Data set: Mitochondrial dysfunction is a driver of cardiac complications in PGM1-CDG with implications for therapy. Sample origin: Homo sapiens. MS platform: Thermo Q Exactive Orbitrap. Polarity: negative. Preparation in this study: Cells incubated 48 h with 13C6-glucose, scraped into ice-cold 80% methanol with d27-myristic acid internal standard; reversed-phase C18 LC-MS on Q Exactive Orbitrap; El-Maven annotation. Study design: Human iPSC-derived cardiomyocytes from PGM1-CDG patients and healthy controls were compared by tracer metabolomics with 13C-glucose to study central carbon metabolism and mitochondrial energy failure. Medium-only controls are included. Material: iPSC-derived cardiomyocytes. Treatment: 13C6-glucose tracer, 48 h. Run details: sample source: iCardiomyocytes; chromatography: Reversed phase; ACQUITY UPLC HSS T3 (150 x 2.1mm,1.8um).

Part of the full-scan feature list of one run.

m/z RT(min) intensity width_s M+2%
257.151 19.47 6.4e5 30 -
131.945 19.48 2.4e6 289 -
169.048 19.48 1.3e6 96 -
118.927 19.48 8.4e5 102 -
133.924 19.48 6.4e5 111 -
299.006 19.49 1.8e6 27 -
189.008 19.50 8.7e5 39 -
217.003 19.51 8.4e6 41 -
132.924 19.51 6.6e6 17 -
116.921 19.51 5.7e6 210 -
117.929 19.51 3.3e6 387 -
114.934 19.51 1.5e6 279 -
156.991 19.51 1.2e6 58 -
212.093 19.51 6.4e5 128 -
183.028 19.51 6.1e5 75 -
202.988 19.52 6.6e5 32 -
244.155 19.53 2.4e6 30 -
316.978 19.53 1.0e6 45 -
234.976 19.54 7.3e6 28 -
317.976 19.54 1.3e6 49 -
185.043 19.54 1.2e6 82 -
208.950 19.54 7.0e5 64 -
218.007 19.54 5.4e5 34 -
197.043 19.54 5.3e5 86 -
121.030 19.57 3.4e6 461 -
132.924 19.58 5.3e6 5 -
99.082 19.58 1.5e6 30 -
236.971 19.59 2.8e6 81 -
171.067 19.59 1.7e6 42 -
141.092 19.62 9.8e6 28 -
260.187 19.62 7.0e5 56 -
238.109 19.63 1.6e6 22 -
318.974 19.65 4.4e5 43 -
235.974 19.66 3.7e6 82 -
163.040 19.67 1.2e6 29 -
141.092 19.70 1.1e7 3 -
100.934 19.72 9.6e6 79 -
132.924 19.73 5.4e6 11 -
203.129 19.73 1.6e6 75 -
221.140 19.74 1.2e6 59 -
